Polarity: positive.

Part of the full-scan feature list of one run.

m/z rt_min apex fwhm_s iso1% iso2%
609.070 3.81 4.4e1 2 - -
338.531 3.81 2.9e1 7 - -
724.003 3.81 2.8e1 3 - -
1797.211 3.81 2.1e1 5 - -
598.096 3.81 2.1e1 4 - -
177.054 3.81 2.8e1 4 - -
634.511 3.81 1.4e1 4 - -
757.137 3.82 2.9e1 4 - -
318.015 3.82 1.9e1 5 - -
128.955 3.83 3.2e1 6 - -
473.214 3.84 3.7e1 3 - -
141.096 3.84 1.7e1 3 - -
1215.110 3.85 8.2e1 6 - -
603.087 3.85 7.3e1 8 - -
614.102 3.85 5.4e1 4 - -
680.010 3.85 3.3e1 3 - -
1796.212 3.85 2.9e1 2 - -
1184.194 3.85 2.6e1 5 - -
431.258 3.85 2.5e1 3 - -
608.068 3.86 8.7e1 5 56 -
609.558 3.86 1.7e1 6 - -
406.137 3.86 3.7e1 4 - -
432.251 3.86 1.9e1 4 - -
1726.283 3.87 8.5e1 2 - -
1199.127 3.87 6.5e1 2 - -
592.074 3.88 4.5e1 2 - -
600.061 3.88 4.3e1 5 - -
1167.214 3.88 2.6e1 4 - -
171.113 3.88 1.5e1 3 - -
587.095 3.89 6.5e1 2 - -
723.032 3.90 8.5e1 2 - -
113.967 3.90 2.9e1 3 - -
725.017 3.91 2.3e1 3 - -
169.049 3.91 2.3e1 3 - -
773.143 3.91 2.1e1 6 - -
385.110 3.92 6.2e1 3 - -
1175.224 3.92 4.5e1 3 - -
524.121 3.92 3.7e1 2 - -
1833.301 3.92 8.0e1 3 - -
1276.128 3.92 7.6e1 3 - -
263.129 3.92 1.4e1 4 - -
633.099 3.93 8.8e1 4 38 -
627.113 3.93 7.1e1 4 - -
451.082 3.93 3.9e1 3 - -
625.122 3.93 3.5e1 6 - -
333.029 3.95 3.3e1 3 - -
640.236 3.97 6.3e1 4 - -
728.152 3.97 4.2e1 2 - -
177.055 3.97 3.1e1 5 - -
113.971 4.01 5.6e1 14 - -
442.108 4.02 5.9e1 3 - -
158.007 4.02 3.1e1 6 - -
209.151 4.03 8.6e1 3 - -
191.141 4.03 6.3e1 3 - -
158.004 4.03 2.9e1 9 - -
616.240 4.03 1.5e1 2 - -
128.955 4.03 3.9e1 9 - -
665.027 4.05 3.4e1 3 - -
603.082 4.05 2.9e1 4 - -
587.096 4.06 8.1e1 4 - -
956.048 4.06 7.5e1 3 - -
433.088 4.06 3.8e1 3 - -
1295.083 4.07 5.8e1 3 - -
959.073 4.07 2.7e1 3 - -
1297.101 4.07 1.6e1 3 - -
1632.121 4.07 1.5e1 2 - -
729.145 4.08 3.6e1 3 - -
925.137 4.08 2.7e1 3 - -
701.042 4.08 8.8e1 2 - -
293.055 4.08 4.8e1 3 - -
481.939 4.09 2.6e1 4 - -
438.976 4.09 1.6e1 4 - -
141.961 4.13 2.3e1 4 - -
773.136 4.14 8.8e1 3 - -
691.266 4.14 3.0e1 4 - -
691.610 4.14 2.9e1 3 - -
589.232 4.14 1.4e1 3 - -
130.011 4.14 1.4e1 4 - -
592.074 4.15 8.1e1 4 55 -
618.020 4.15 7.7e1 5 - -
619.032 4.15 6.8e1 3 - -
603.067 4.15 4.5e1 4 - -
1746.187 4.15 3.8e1 3 - -
1151.179 4.16 6.6e1 4 - -
610.221 4.16 5.8e1 3 - -
141.057 4.16 1.8e1 3 - -
664.025 4.18 5.3e1 5 - -
591.576 4.18 3.6e1 4 - -
665.038 4.18 2.9e1 3 - -
659.051 4.19 1.6e1 4 - -
159.102 4.19 7.2e1 3 - -
581.107 4.19 2.6e1 5 - -
199.059 4.19 2.2e1 3 - -
375.101 4.20 3.3e1 3 - -
581.128 4.20 3.1e1 6 - -
757.158 4.21 8.8e1 5 - -
177.057 4.21 3.3e1 3 - -
111.025 4.23 2.7e1 7 - -
102.019 4.23 1.5e1 7 - -
593.113 4.24 4.6e1 6 - -
592.209 4.24 2.8e1 3 - -
158.002 4.24 2.4e1 10 - -
169.049 4.24 1.7e1 4 - -
237.184 4.25 8.4e1 4 - -
168.064 4.25 3.2e1 3 - -
449.085 4.27 8.5e1 4 - -
450.078 4.27 2.4e1 4 - -
1189.227 4.28 5.8e1 4 - -
633.074 4.28 5.2e1 4 - -
738.029 4.28 2.7e1 4 - -
341.117 4.28 2.0e1 6 - -
1836.223 4.29 5.3e1 2 - -
1212.206 4.29 4.9e1 3 - -
325.028 4.29 2.1e1 3 - -
261.055 4.29 1.4e1 4 - -
651.046 4.30 5.3e1 3 - -
636.206 4.30 4.9e1 3 - -
529.010 4.30 3.9e1 3 - -
374.215 4.30 2.4e1 3 - -
553.263 4.30 3.0e1 4 - -
695.024 4.30 1.5e1 4 - -
694.032 4.31 1.8e1 4 - -
945.571 4.31 1.5e1 5 - -
339.056 4.32 6.4e1 5 - -
279.163 4.33 4.5e1 4 - -
130.970 4.34 4.3e1 9 - -
579.142 4.34 3.7e1 4 - -
158.963 4.35 8.2e1 24 - -
158.003 4.35 3.1e1 3 - -
741.135 4.36 7.0e1 3 - -
239.126 4.36 5.7e1 3 - -
593.113 4.36 5.5e1 3 - -
128.954 4.36 3.1e1 4 - -
111.022 4.36 2.9e1 3 - -
236.173 4.36 1.4e1 5 - -
141.965 4.37 2.7e1 17 - -
756.115 4.38 5.9e1 4 - -
130.973 4.38 4.2e1 4 - -
518.181 4.38 4.2e1 4 - -
812.058 4.38 2.8e1 3 - -
594.120 4.39 2.0e1 4 - -
665.031 4.40 1.8e1 5 - -
772.142 4.41 2.5e1 4 - -
1466.155 4.41 2.2e1 3 - -
819.133 4.42 8.9e1 4 42 -
801.120 4.42 6.0e1 4 59 -
663.096 4.42 3.8e1 5 - -
1464.179 4.42 3.6e1 3 - -
801.131 4.43 5.9e1 5 - -
559.012 4.43 2.5e1 5 - -
652.073 4.43 1.8e1 3 - -
810.135 4.45 1.8e1 3 - -
804.030 4.46 2.9e1 3 - -
209.081 4.46 3.3e1 4 - -
580.130 4.46 3.2e1 5 - -
155.035 4.46 1.9e1 4 - -
158.005 4.47 4.0e1 3 - -
565.127 4.48 4.8e1 5 - -
249.107 4.48 3.5e1 3 - -
339.052 4.48 3.0e1 4 - -
496.189 4.49 8.2e1 4 - -
593.111 4.49 6.9e1 3 - -
736.690 4.49 5.4e1 3 - -
737.352 4.49 4.1e1 3 - -
141.964 4.49 3.4e1 4 - -
158.961 4.50 8.4e1 10 - -
130.009 4.50 1.5e1 3 - -
374.213 4.51 7.1e1 3 - -
130.971 4.51 5.1e1 9 - -
515.549 4.51 2.1e1 4 - -
514.867 4.52 4.3e1 3 - -
186.958 4.52 2.6e1 2 - -
594.107 4.52 2.5e1 4 - -
682.080 4.53 6.0e1 4 - -
201.121 4.53 3.1e1 3 - -
128.955 4.54 4.3e1 9 - -
280.162 4.54 2.5e1 3 - -
309.060 4.55 1.4e1 3 - -
158.002 4.56 2.7e1 5 - -
771.647 4.57 2.3e1 4 - -
611.126 4.57 6.9e1 8 - -
102.020 4.58 1.5e1 8 - -
788.150 4.59 6.4e1 3 - -
302.196 4.59 5.8e1 2 - -
461.743 4.60 6.1e1 4 - -
143.121 4.60 1.7e1 3 - -
128.954 4.61 3.5e1 8 - -
186.960 4.61 3.1e1 6 - -
158.005 4.62 2.9e1 7 - -
358.122 4.64 8.3e1 3 - -
611.116 4.64 6.9e1 5 - -
596.132 4.64 6.3e1 7 - -
137.062 4.65 5.8e1 4 - -
543.141 4.66 7.5e1 3 - -
565.125 4.66 2.0e1 5 - -
623.101 4.66 1.4e1 5 - -
578.118 4.68 3.9e1 6 - -
667.131 4.68 2.7e1 3 - -
165.055 4.68 8.7e1 3 - -
540.216 4.68 5.3e1 5 - -
